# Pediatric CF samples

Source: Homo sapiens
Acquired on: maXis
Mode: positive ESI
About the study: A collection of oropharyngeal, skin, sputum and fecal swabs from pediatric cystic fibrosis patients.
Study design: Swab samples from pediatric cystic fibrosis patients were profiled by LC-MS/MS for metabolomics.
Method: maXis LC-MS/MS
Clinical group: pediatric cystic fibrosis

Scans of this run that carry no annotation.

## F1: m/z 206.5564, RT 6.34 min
202.0123 (33), 199.0425 (6), 198.0185 (15), 197.0118 (73), 196.9612 (4), 186.0580 (5), 185.1794 (4), 184.0077 (5), 181.0051 (4), 179.0024 (53), 165.9925 (13), 162.9906 (5), 161.9922 (9), 160.9911 (23), 158.9934 (4), 150.0583 (4), 146.0986 (4), 146.0280 (4), 106.0357 (16), 105.0686 (5), 105.0337 (100), 77.0331 (5)

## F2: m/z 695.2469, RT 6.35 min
417.1716 (6), 399.2315 (5), 385.1016 (10), 384.0976 (21), 383.2401 (17), 383.1522 (7), 383.0985 (62), 382.1334 (25), 381.1304 (100), 380.1184 (14), 379.2673 (8), 379.2419 (5), 379.2057 (16), 379.1141 (48), 357.0998 (6), 355.0982 (10), 338.1077 (7), 337.1019 (73), 263.0842 (8), 259.0966 (7), 213.1098 (5), 203.1343 (6)

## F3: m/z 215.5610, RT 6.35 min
203.0161 (5), 202.0146 (16), 198.0180 (6), 197.0123 (94), 192.0538 (4), 184.0049 (21), 183.0384 (3), 180.0040 (5), 179.0024 (57), 165.9921 (9), 160.9909 (69), 160.0040 (3), 147.9820 (15), 142.9422 (3), 129.0666 (3), 118.9717 (4), 116.9993 (7), 106.0362 (9), 105.0335 (100), 100.9912 (3), 95.0504 (3), 77.0385 (4)

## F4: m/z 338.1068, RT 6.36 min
338.1081 (75), 271.0406 (12), 257.0339 (9), 235.1273 (15), 219.0130 (32), 215.0210 (43), 201.0039 (14), 199.0679 (13), 183.9996 (29), 182.9925 (11), 182.9720 (15), 178.9954 (11), 168.9805 (13), 164.9834 (29), 160.9898 (20), 153.0713 (10), 149.0569 (100), 123.0808 (16), 121.1020 (10), 106.0359 (23), 105.0710 (18), 105.0361 (75)

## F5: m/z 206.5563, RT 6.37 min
203.0106 (8), 200.0188 (9), 197.0096 (100), 194.9749 (8), 185.0158 (11), 184.0040 (27), 180.0058 (9), 178.9992 (48), 165.9973 (13), 160.9909 (39), 147.9806 (8), 129.0643 (11), 119.9890 (10), 105.0325 (88), 94.9797 (9), 77.0391 (15)

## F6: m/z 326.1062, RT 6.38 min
311.0775 (5), 305.0710 (1), 304.0729 (1), 303.0692 (6), 285.0612 (2), 269.0857 (2), 251.0781 (2), 233.0656 (2), 227.0599 (2), 226.0620 (4), 225.0594 (12), 207.0488 (3), 201.0423 (3), 200.0468 (3), 199.0447 (12), 189.0383 (2), 181.0337 (2), 163.0210 (1), 150.0631 (11), 149.0590 (100), 106.0360 (5), 105.0332 (66)

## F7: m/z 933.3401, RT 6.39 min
719.2959 (1), 671.4695 (9), 670.3335 (6), 669.3325 (17), 639.2402 (2), 638.2358 (6), 637.2346 (16), 623.2522 (2), 623.2115 (1), 622.2369 (2), 621.3683 (3), 621.2230 (12), 620.2266 (43), 619.3761 (2), 619.2238 (100), 604.2578 (1), 558.6114 (1), 551.7658 (1), 469.0494 (2), 398.3555 (1), 391.2359 (2), 373.2231 (6)

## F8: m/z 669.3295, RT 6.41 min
669.3288 (24), 667.3019 (2), 392.2357 (6), 391.2356 (39), 389.2337 (2), 375.2245 (4), 374.2284 (20), 373.2236 (100), 372.2120 (3), 371.2036 (7), 356.2161 (3), 355.2138 (25), 355.0783 (5), 354.0787 (10), 353.2069 (3), 353.0777 (79), 352.1231 (2), 351.1197 (2), 337.2028 (3), 337.1007 (2), 149.0581 (3), 105.0393 (2)

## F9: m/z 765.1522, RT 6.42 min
669.3275 (3), 600.3556 (2), 472.0587 (2), 471.1842 (2), 471.0448 (11), 470.1227 (2), 470.0475 (22), 469.0465 (100), 453.1769 (4), 453.0323 (2), 452.0396 (10), 451.2762 (2), 451.0366 (49), 449.0031 (1), 391.2392 (2), 389.0936 (4), 373.2266 (2), 371.0930 (2), 345.0641 (2), 337.1024 (8), 327.0536 (3), 149.0607 (4)

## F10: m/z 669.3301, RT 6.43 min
669.3252 (24), 488.3662 (3), 393.2357 (3), 392.2362 (9), 391.2360 (36), 389.2227 (4), 375.2296 (3), 374.2268 (27), 373.2236 (100), 372.2130 (3), 371.2063 (8), 356.1228 (3), 355.2132 (20), 355.0775 (6), 354.0782 (17), 353.0769 (72), 352.1782 (3), 337.1992 (3), 337.1059 (5), 334.0919 (3), 149.0577 (5), 133.0834 (3)

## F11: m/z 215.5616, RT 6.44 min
206.0388 (5), 202.0159 (40), 201.9827 (6), 201.7641 (4), 199.0396 (5), 198.0158 (9), 197.0108 (89), 189.0424 (5), 185.0092 (8), 184.0021 (26), 180.9975 (9), 179.0888 (5), 179.0008 (68), 172.0706 (5), 161.9978 (4), 160.9895 (52), 147.9779 (9), 147.0480 (5), 106.0383 (5), 105.0333 (100), 100.9920 (5), 77.0397 (13)

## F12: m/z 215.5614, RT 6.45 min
208.0440 (4), 202.0135 (39), 200.0400 (5), 197.0109 (90), 193.0156 (5), 185.0053 (6), 184.0199 (5), 184.0000 (9), 180.0065 (5), 179.0003 (100), 176.9599 (4), 166.0168 (5), 165.9888 (6), 160.9918 (30), 147.9781 (9), 141.0688 (6), 136.9877 (4), 123.0348 (6), 116.9976 (6), 106.0389 (8), 105.0332 (98), 100.9829 (4)

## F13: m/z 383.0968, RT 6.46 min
381.1203 (11), 365.0694 (6), 355.0966 (15), 349.1350 (6), 263.1389 (6), 254.0582 (9), 253.0568 (9), 235.0400 (8), 225.0589 (17), 215.0238 (16), 199.0441 (38), 190.9491 (5), 189.0390 (9), 181.0341 (9), 175.9783 (5), 151.1139 (7), 149.0590 (100), 119.0817 (9), 106.0712 (8), 106.0257 (5), 105.0340 (65), 83.0869 (6)

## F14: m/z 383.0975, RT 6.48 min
383.0955 (10), 355.0988 (12), 319.0588 (7), 269.0889 (6), 251.0722 (7), 241.1359 (6), 235.0406 (5), 225.0618 (7), 201.0413 (9), 200.0445 (14), 199.0443 (41), 190.9677 (5), 190.0453 (7), 179.0026 (6), 163.0276 (6), 160.9920 (6), 150.0601 (7), 149.0596 (100), 133.0810 (5), 128.1057 (5), 105.0332 (61), 95.0859 (6)

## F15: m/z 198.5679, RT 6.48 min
189.0426 (7), 187.9973 (7), 184.0072 (5), 183.0366 (6), 182.0334 (17), 181.0337 (27), 174.0241 (3), 165.0187 (9), 164.0248 (11), 163.0241 (14), 149.0638 (5), 147.0064 (3), 145.0071 (5), 143.0888 (3), 120.0454 (5), 119.0339 (11), 106.0364 (5), 105.0336 (100), 97.0148 (5), 91.0539 (4), 85.0107 (4), 77.0397 (4)

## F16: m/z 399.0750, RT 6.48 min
399.0732 (12), 321.2231 (21), 310.9838 (10), 277.0909 (9), 267.0504 (13), 251.0763 (13), 249.0385 (11), 245.0774 (9), 233.0300 (21), 215.0225 (100), 203.1332 (10), 199.0464 (33), 197.0112 (61), 183.0608 (10), 180.0037 (10), 179.0014 (19), 160.9880 (30), 149.0587 (82), 135.1144 (11), 119.0829 (9), 105.0341 (36), 104.9860 (11)

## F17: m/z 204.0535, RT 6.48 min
202.1062 (5), 202.0159 (22), 201.0461 (8), 199.9720 (8), 197.0128 (74), 184.0032 (13), 181.0329 (5), 179.0023 (14), 165.9996 (14), 160.9888 (21), 151.0587 (5), 147.9856 (13), 147.0859 (8), 145.0711 (10), 139.0098 (6), 131.9731 (6), 130.9847 (6), 122.0755 (5), 117.0040 (5), 105.0639 (11), 105.0330 (100), 77.0501 (7)

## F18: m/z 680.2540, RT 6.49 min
678.4370 (1), 677.4600 (1), 543.2212 (1), 481.2024 (1), 373.2232 (1), 368.2480 (1), 367.2411 (3), 367.1977 (2), 367.1418 (5), 366.1397 (19), 365.2213 (1), 365.1346 (100), 363.2486 (1), 355.1021 (3), 339.1107 (2), 338.1069 (11), 337.1685 (1), 337.1028 (56), 243.0972 (1), 149.0599 (1)

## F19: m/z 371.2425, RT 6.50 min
351.1948 (3), 327.2183 (4), 291.2273 (3), 263.0742 (4), 247.0874 (6), 245.0685 (9), 225.2055 (4), 219.0872 (4), 217.0745 (5), 215.0188 (4), 211.1573 (3), 209.0525 (5), 189.1170 (3), 189.0395 (5), 166.1280 (3), 161.0298 (3), 149.0590 (100), 143.1218 (3), 125.1013 (3), 107.0872 (7), 105.0329 (44), 88.0488 (4)

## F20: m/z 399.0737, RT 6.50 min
373.2192 (16), 371.1972 (9), 359.2444 (13), 358.2452 (11), 357.2481 (21), 355.2090 (15), 321.2231 (11), 270.9723 (9), 247.0873 (15), 241.0356 (9), 234.0334 (11), 221.0264 (11), 215.0620 (10), 215.0215 (98), 197.0109 (49), 193.1209 (9), 191.0584 (9), 179.0023 (34), 160.9916 (31), 149.0583 (100), 105.0349 (40), 96.0456 (23)

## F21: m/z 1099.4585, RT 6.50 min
1099.4572 (100), 1039.4741 (5), 790.2589 (6), 789.4557 (4), 787.2847 (4), 785.4108 (5), 782.4092 (4), 781.3099 (4), 778.3744 (5), 714.3644 (4), 703.7163 (4), 659.3286 (5), 625.2979 (4), 538.6519 (5), 537.2750 (4), 496.2507 (4), 491.0249 (14), 475.1544 (9), 473.0264 (5), 451.2546 (4), 337.1055 (7), 104.1083 (4)

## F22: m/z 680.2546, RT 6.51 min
482.2088 (1), 481.2067 (2), 411.2199 (1), 373.2318 (1), 368.6855 (1), 367.2417 (7), 367.2058 (3), 367.1396 (2), 366.2387 (2), 366.1394 (20), 365.2301 (1), 365.1355 (100), 363.1572 (1), 362.2312 (1), 361.2328 (5), 357.2434 (1), 339.2445 (2), 338.1061 (10), 337.1032 (53), 191.1082 (1), 184.0746 (1), 149.0582 (4)

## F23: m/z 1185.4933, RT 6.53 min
1185.4930 (100), 1126.5092 (3), 1125.4711 (6), 875.4648 (3), 873.8831 (4), 869.4763 (3), 867.4600 (4), 744.3647 (3), 686.3450 (3), 564.4666 (4), 564.3023 (3), 563.3068 (5), 555.1187 (4), 543.3198 (3), 517.3171 (3), 477.1278 (3), 432.2563 (3), 391.2248 (3), 356.2385 (3), 337.2329 (4), 337.1031 (6), 270.1847 (3)

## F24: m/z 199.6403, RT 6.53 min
198.0087 (12), 197.9798 (9), 189.0369 (29), 186.0670 (13), 182.0354 (19), 181.0321 (38), 179.0022 (11), 175.0127 (10), 171.0491 (12), 170.1173 (17), 168.0245 (12), 165.0288 (10), 163.0283 (34), 161.0669 (12), 157.0720 (11), 147.0068 (9), 135.0531 (9), 129.0375 (11), 121.0991 (12), 106.0392 (28), 105.0346 (100), 78.0432 (9)

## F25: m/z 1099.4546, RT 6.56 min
1099.4564 (100), 1096.4032 (9), 1095.5011 (12), 783.3614 (12), 718.3356 (8), 537.9587 (7), 532.7942 (8), 511.1627 (7), 497.1450 (7), 496.3174 (9), 477.2664 (9), 476.7881 (8), 368.2082 (10), 358.2265 (9), 351.2575 (9), 338.1930 (8), 337.1014 (45), 336.9965 (9), 317.1700 (11), 261.1038 (7), 233.0776 (10), 179.1024 (8)

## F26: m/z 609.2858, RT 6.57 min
591.2679 (10), 573.2625 (14), 477.2150 (6), 426.3488 (12), 421.2044 (8), 411.3248 (8), 373.2211 (7), 367.2034 (8), 353.1027 (10), 339.2462 (8), 338.1104 (28), 337.1035 (100), 326.1161 (6), 309.1120 (9), 303.0942 (7), 295.1340 (15), 293.1314 (13), 292.2202 (8), 280.1409 (6), 277.1165 (7), 267.1540 (6), 233.0766 (26)

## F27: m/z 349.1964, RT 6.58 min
315.1705 (6), 272.0838 (5), 247.1282 (7), 227.0576 (11), 217.0758 (5), 215.0192 (9), 212.0902 (5), 205.0339 (5), 204.1800 (5), 198.0519 (7), 197.0109 (7), 166.0505 (7), 165.0539 (76), 165.0168 (6), 157.0166 (8), 149.0586 (63), 135.0316 (7), 122.0311 (5), 121.0272 (100), 109.1003 (6), 107.0444 (6), 105.0316 (49)

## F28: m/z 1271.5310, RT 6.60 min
1271.5291 (100), 1268.5759 (5), 1267.5978 (5), 1267.5536 (5), 1212.5162 (6), 1135.2557 (5), 1087.5126 (5), 891.6711 (5), 830.3954 (7), 775.1017 (5), 711.3633 (5), 692.9943 (6), 529.2835 (6), 468.2643 (5), 410.3434 (5), 394.2361 (5), 339.2520 (5), 338.1040 (5), 337.1053 (13), 333.2016 (5), 219.1257 (5), 212.1328 (6)

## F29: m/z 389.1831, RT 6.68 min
389.1815 (100), 373.1803 (9), 371.1770 (12), 353.1680 (14), 347.1450 (11), 336.1588 (14), 335.1499 (16), 311.1764 (10), 251.1441 (9), 247.0923 (9), 242.0785 (10), 187.1492 (13), 163.0620 (10), 161.1305 (10), 149.0603 (23), 149.0240 (21), 139.1114 (11), 139.0362 (9), 128.9839 (9), 117.0665 (10), 109.1040 (10), 105.0311 (19)

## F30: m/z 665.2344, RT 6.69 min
663.4061 (3), 663.3724 (2), 663.2757 (1), 662.3951 (2), 509.2115 (1), 387.2029 (1), 369.1880 (1), 353.1230 (3), 352.1217 (22), 351.2238 (2), 351.1192 (100), 349.2446 (2), 348.1154 (1), 338.1072 (13), 337.1033 (60), 333.1989 (1), 263.1333 (1), 235.0865 (1), 233.0661 (1), 163.0779 (1), 149.0572 (2), 133.1000 (1)

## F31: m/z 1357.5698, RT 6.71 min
1357.5638 (100), 1338.9912 (7), 1276.5259 (6), 1273.2789 (8), 1156.9761 (6), 1153.3694 (7), 1069.0178 (7), 1050.4124 (8), 1045.1273 (7), 1020.2150 (8), 979.6568 (7), 976.3491 (8), 896.9387 (6), 856.4265 (7), 535.3176 (9), 518.2438 (6), 379.2727 (6), 351.1122 (6), 287.1719 (7), 282.1531 (6), 253.1382 (8), 95.0560 (6)

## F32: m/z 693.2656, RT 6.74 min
691.4619 (5), 691.3762 (7), 691.3210 (3), 371.2806 (3), 367.1392 (10), 366.1386 (31), 365.1352 (100), 363.2399 (3), 353.1285 (6), 352.1777 (4), 352.1250 (9), 351.1182 (91), 337.1011 (5), 300.1987 (3), 298.9818 (3), 247.1631 (3), 177.1176 (3), 167.0689 (3), 166.0902 (4), 163.0789 (3), 149.0663 (3), 105.0362 (3)

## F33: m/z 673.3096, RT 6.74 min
671.4179 (5), 671.3320 (5), 669.3973 (3), 662.9753 (3), 573.7761 (3), 485.2149 (4), 467.2647 (3), 365.1213 (4), 357.1502 (4), 353.1153 (4), 351.1184 (17), 346.1808 (26), 345.1770 (100), 343.1454 (4), 337.1064 (8), 317.2085 (4), 289.1212 (7), 183.0974 (3), 171.1062 (4), 163.0751 (15), 149.0611 (4), 133.0858 (4)

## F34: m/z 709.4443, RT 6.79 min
707.4653 (19), 451.2332 (14), 397.1130 (15), 366.1414 (19), 365.1337 (100), 337.1069 (40), 333.7180 (13), 330.7374 (10), 291.2299 (19), 289.1875 (13), 245.0791 (12), 221.1367 (15), 219.1233 (11), 211.1286 (14), 210.1147 (10), 209.1176 (12), 177.1104 (25), 166.0868 (14), 163.1135 (15), 133.0838 (44), 117.0902 (22), 87.0441 (14)

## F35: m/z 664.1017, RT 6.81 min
661.3798 (18), 451.2293 (27), 407.2028 (15), 351.1187 (93), 347.1566 (25), 338.1050 (26), 337.1024 (82), 327.2031 (25), 311.2039 (17), 291.2304 (62), 283.1727 (19), 247.2031 (50), 232.1262 (21), 221.1328 (22), 188.1040 (18), 177.1105 (85), 175.0948 (18), 165.0924 (23), 133.0852 (100), 124.0806 (15), 121.0671 (15), 89.0601 (32)

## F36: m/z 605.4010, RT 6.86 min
603.4070 (10), 495.2575 (14), 451.2286 (25), 407.1999 (19), 365.1358 (16), 337.1010 (26), 311.2008 (11), 291.2300 (55), 283.1749 (27), 273.2203 (18), 247.2054 (45), 221.1370 (35), 210.1160 (11), 199.1251 (13), 177.1112 (100), 175.0916 (13), 165.0898 (15), 155.0999 (11), 133.0850 (94), 131.0684 (12), 121.0629 (15), 89.0599 (26)

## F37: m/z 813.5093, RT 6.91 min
813.5110 (100), 811.5350 (36), 811.0324 (74), 810.5284 (45), 805.0012 (10), 802.5203 (13), 365.1323 (11), 353.2151 (11), 335.2552 (11), 330.7382 (9), 291.2325 (36), 273.2269 (9), 254.1431 (10), 247.2027 (23), 221.1387 (17), 219.1197 (10), 188.1044 (10), 177.1118 (48), 175.0966 (15), 133.0853 (63), 131.0708 (10), 89.0595 (17)

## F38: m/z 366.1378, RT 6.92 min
366.1383 (100), 349.1515 (19), 345.1994 (23), 344.1038 (20), 307.1981 (18), 289.1349 (21), 287.1505 (16), 269.0492 (16), 253.1631 (16), 235.1330 (14), 219.0154 (17), 216.0258 (34), 213.1247 (16), 185.1320 (15), 177.1703 (15), 153.0277 (15), 143.0791 (19), 141.0204 (16), 107.0839 (17), 106.0350 (17), 105.0322 (73), 98.0310 (17)

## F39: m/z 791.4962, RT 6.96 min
791.4937 (84), 789.5178 (38), 789.0134 (58), 788.5159 (46), 353.2172 (12), 335.2541 (16), 327.1979 (14), 292.2313 (13), 291.2283 (66), 265.1604 (14), 253.1418 (13), 247.2022 (16), 232.1260 (19), 221.1350 (25), 219.1247 (15), 211.1334 (14), 177.1133 (50), 175.0983 (20), 166.0873 (14), 133.0849 (100), 117.0902 (21), 89.0604 (25)

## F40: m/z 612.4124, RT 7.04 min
495.2549 (23), 451.2263 (18), 407.1999 (15), 363.1788 (10), 335.2548 (12), 292.2349 (15), 291.2307 (100), 283.1739 (12), 273.2187 (10), 248.2075 (10), 247.2051 (49), 221.1385 (20), 209.1158 (16), 188.1020 (12), 177.1121 (60), 175.0953 (17), 166.0914 (14), 165.0906 (27), 133.0853 (88), 131.0713 (12), 121.0666 (11), 89.0610 (18)

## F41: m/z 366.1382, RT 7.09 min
366.1372 (100), 358.1838 (3), 247.1779 (2), 245.0893 (2), 244.1049 (5), 243.0942 (7), 237.0289 (2), 219.0145 (7), 215.0192 (2), 206.0112 (3), 201.0002 (2), 198.0124 (3), 164.9866 (5), 163.0760 (7), 162.9969 (3), 149.1297 (4), 145.0593 (2), 145.0243 (3), 107.0433 (8), 106.0386 (13), 105.0333 (36), 103.0530 (3)

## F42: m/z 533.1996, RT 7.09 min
523.1499 (1), 522.1495 (4), 521.1462 (17), 507.1302 (1), 505.1425 (2), 504.1403 (14), 503.1363 (43), 400.1109 (2), 399.1105 (11), 382.1028 (2), 381.1000 (5), 364.1256 (2), 363.1295 (12), 362.1261 (100), 302.1095 (3), 301.1081 (28), 240.0891 (2), 209.0634 (2), 164.0783 (4), 163.0751 (38), 106.0365 (1), 105.0332 (16)

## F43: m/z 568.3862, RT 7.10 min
451.2268 (9), 407.2038 (15), 365.1345 (13), 362.1242 (12), 309.1953 (8), 301.1024 (8), 291.2299 (36), 283.1739 (10), 247.2068 (28), 221.1387 (22), 209.1156 (15), 194.0882 (9), 193.1188 (8), 193.0853 (44), 177.1135 (50), 165.0919 (9), 163.0771 (10), 149.0586 (100), 133.0862 (82), 131.0686 (10), 121.0655 (10), 105.0348 (25)

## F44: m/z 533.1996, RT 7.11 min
522.1501 (5), 521.1484 (21), 505.1415 (3), 504.1399 (15), 503.1360 (52), 400.1141 (3), 399.1097 (17), 382.1045 (2), 381.0999 (6), 364.1235 (2), 363.1283 (12), 362.1261 (100), 302.1081 (3), 301.1083 (32), 295.0838 (1), 240.0900 (3), 209.0646 (2), 164.0778 (5), 163.0751 (48), 149.0591 (1), 106.0368 (2), 105.0334 (18)

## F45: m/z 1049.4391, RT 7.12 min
727.3033 (3), 726.3082 (5), 725.3014 (16), 711.2895 (2), 710.2961 (2), 709.2918 (12), 708.2940 (38), 707.7997 (1), 707.2913 (100), 365.1353 (4)

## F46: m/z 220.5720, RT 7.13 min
217.0256 (4), 216.0263 (8), 215.0623 (7), 215.0208 (100), 209.1534 (4), 203.0535 (4), 202.0102 (6), 200.0456 (4), 199.0457 (6), 197.0133 (33), 184.0054 (6), 179.0003 (28), 163.0808 (4), 161.9947 (3), 160.9905 (16), 149.9862 (4), 117.0003 (3), 106.0539 (6), 106.0380 (11), 105.0673 (4), 105.0331 (88), 93.0002 (3)

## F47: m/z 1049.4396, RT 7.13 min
727.3195 (1), 726.3077 (5), 725.3033 (11), 711.2811 (1), 710.2990 (3), 709.2918 (12), 708.4228 (1), 708.2964 (36), 707.4293 (1), 707.2922 (100), 707.1780 (1), 366.1385 (1), 365.1317 (5)

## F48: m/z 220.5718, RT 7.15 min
216.0281 (12), 215.0218 (100), 211.7610 (3), 211.0284 (3), 209.0817 (4), 202.0142 (10), 201.0027 (5), 199.0431 (6), 199.0135 (4), 197.0106 (44), 182.9976 (4), 180.0059 (5), 179.0004 (38), 165.9905 (8), 160.9908 (28), 149.0119 (4), 147.9813 (5), 145.1013 (3), 128.9861 (3), 117.0082 (4), 106.0366 (6), 105.0330 (63)

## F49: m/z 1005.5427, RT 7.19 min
1001.6542 (3), 993.6741 (2), 727.3058 (3), 726.3016 (7), 725.3016 (20), 710.2988 (3), 709.2940 (15), 708.2927 (49), 707.2898 (100), 681.3802 (2), 680.3536 (5), 679.3550 (16), 676.3217 (2), 675.3147 (4), 663.3984 (4), 583.4442 (2), 371.1556 (2), 366.1399 (3), 365.1346 (8), 335.2613 (2), 177.1121 (3), 133.0850 (2)

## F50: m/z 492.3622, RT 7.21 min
490.3223 (26), 489.3092 (35), 399.2555 (13), 377.2141 (12), 355.2150 (18), 337.2047 (17), 333.1862 (14), 321.2360 (14), 309.1884 (16), 307.2627 (14), 289.1624 (12), 283.1732 (40), 282.1674 (11), 241.2109 (18), 221.1351 (21), 207.1733 (19), 177.1124 (72), 163.0744 (27), 133.1088 (14), 133.0851 (100), 109.0985 (21), 89.0612 (45)

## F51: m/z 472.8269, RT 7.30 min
471.3090 (9), 464.3199 (6), 442.3009 (6), 429.3331 (5), 419.2241 (6), 375.1951 (13), 334.1955 (7), 333.1885 (5), 331.1760 (7), 283.1727 (13), 261.1163 (6), 221.1380 (19), 178.1141 (9), 177.1109 (42), 166.0927 (6), 163.0709 (9), 155.0969 (6), 134.0867 (7), 133.0854 (100), 113.1303 (6), 102.0667 (10), 89.0600 (29)

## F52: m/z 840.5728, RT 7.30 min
840.5720 (100), 838.5479 (2), 837.6187 (3), 837.5522 (2), 836.6229 (4), 365.1414 (1), 178.1098 (2), 177.1118 (1), 133.0844 (1), 111.1178 (1), 89.0604 (2)

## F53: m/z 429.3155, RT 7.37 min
429.3161 (100), 406.7554 (1), 406.2591 (2), 394.3529 (1), 384.2386 (1), 375.1958 (1), 333.1786 (1), 321.1138 (1), 315.2356 (1), 293.1499 (1), 289.1622 (2), 277.0879 (1), 251.0847 (1), 240.1081 (1), 233.0763 (1), 173.1273 (1), 173.0595 (1), 148.0596 (1), 145.1035 (1), 119.0854 (1), 107.0857 (1), 91.0553 (1)

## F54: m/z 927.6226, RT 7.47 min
927.6236 (100), 925.6732 (3), 924.6652 (8), 924.0193 (2), 923.6693 (15), 907.6396 (2), 906.6475 (2), 633.4323 (6), 632.4286 (26), 631.4207 (79), 371.2188 (3), 319.2286 (3), 316.2893 (3), 221.1398 (3), 183.2127 (2), 183.1406 (2), 177.1110 (6), 175.0976 (2), 134.0886 (2), 133.0845 (6), 117.0903 (3), 89.0588 (2)

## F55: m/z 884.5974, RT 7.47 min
884.5997 (100), 882.6570 (1), 881.6367 (4), 881.5757 (1), 880.6486 (3), 178.1154 (1), 177.1116 (3), 133.0848 (6)

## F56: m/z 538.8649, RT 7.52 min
537.3437 (14), 525.2892 (23), 523.3734 (28), 428.2705 (20), 371.2115 (15), 355.2329 (17), 341.1770 (29), 333.1878 (24), 315.2931 (21), 295.1821 (18), 285.2365 (24), 283.1751 (23), 271.2606 (24), 241.2141 (100), 235.1171 (16), 199.1248 (15), 177.1096 (84), 164.1161 (14), 147.0660 (15), 133.0867 (88), 103.0385 (22), 89.0578 (17)

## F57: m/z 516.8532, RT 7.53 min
515.3372 (23), 515.2897 (15), 459.2889 (13), 451.4842 (14), 419.2144 (19), 406.2471 (16), 353.2142 (12), 335.2047 (12), 289.1638 (22), 283.1731 (60), 271.2589 (17), 243.1444 (19), 221.1430 (27), 178.1118 (12), 177.1122 (68), 134.0905 (28), 133.0856 (100), 131.0715 (19), 117.0895 (17), 102.0710 (12), 89.0583 (52), 80.0527 (13)

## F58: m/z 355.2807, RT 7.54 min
355.2811 (100), 353.2685 (10), 339.2141 (8), 338.2162 (7), 337.2216 (8), 321.2025 (4), 319.2057 (9), 273.1041 (5), 261.1232 (5), 258.1271 (4), 257.1227 (4), 243.1011 (6), 210.1843 (4), 191.0800 (5), 189.0637 (5), 171.0416 (4), 165.1040 (4), 161.0621 (11), 151.0639 (4), 147.0440 (5), 119.0031 (5), 109.0630 (4)

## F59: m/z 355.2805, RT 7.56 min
355.2805 (100), 353.2642 (7), 349.1692 (4), 339.2355 (4), 338.2191 (7), 337.2220 (13), 336.0476 (4), 335.1884 (7), 324.6965 (4), 321.2084 (4), 320.2160 (5), 319.2101 (5), 273.1674 (3), 249.1635 (3), 243.1042 (7), 233.0649 (4), 223.0594 (4), 215.0217 (3), 205.0800 (4), 192.0805 (6), 174.1400 (3), 161.0685 (4)

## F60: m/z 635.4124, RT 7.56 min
635.4124 (100), 633.4182 (46), 632.4256 (5), 593.3798 (2), 591.3839 (2), 375.1999 (2), 372.2100 (6), 371.2063 (6), 355.2239 (2), 354.2006 (4), 353.2640 (2), 353.1936 (6), 341.2620 (2), 341.2050 (16), 339.1065 (5), 338.1083 (16), 337.1902 (2), 337.1642 (2), 337.1045 (83), 335.8848 (2), 320.2238 (3), 319.2224 (6)

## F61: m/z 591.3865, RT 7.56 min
591.3877 (100), 589.3917 (72), 548.3644 (2), 547.3517 (3), 531.3793 (3), 429.3694 (8), 411.3605 (5), 409.3381 (2), 407.1867 (2), 371.2158 (2), 355.2336 (3), 319.2210 (3), 296.1908 (3), 263.1697 (2), 235.2477 (2), 233.2267 (3), 215.1826 (2), 175.1069 (4), 163.0758 (2), 149.0605 (4), 135.1148 (3), 133.0817 (2)

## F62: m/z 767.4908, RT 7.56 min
767.4911 (100), 765.5266 (22), 765.4991 (19), 764.5230 (2), 724.4714 (1), 723.4465 (3), 707.4947 (2), 497.3481 (1), 470.3300 (2), 469.3331 (4), 469.1593 (1), 460.1922 (1), 451.2258 (1), 366.1341 (1), 365.1308 (6), 320.2303 (2), 319.2174 (4), 309.0879 (2), 277.2259 (1), 177.1182 (1), 133.1006 (2), 111.0879 (1)

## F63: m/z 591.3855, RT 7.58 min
591.3860 (100), 589.3907 (89), 588.4100 (2), 547.3481 (6), 531.3873 (7), 429.3697 (5), 422.6935 (3), 411.3590 (3), 407.1837 (4), 385.2669 (2), 384.7356 (2), 365.1419 (2), 362.2268 (4), 357.7046 (2), 355.2719 (2), 354.2859 (2), 341.2064 (2), 319.2248 (5), 297.2406 (2), 293.2040 (2), 241.1393 (3), 209.1168 (2)
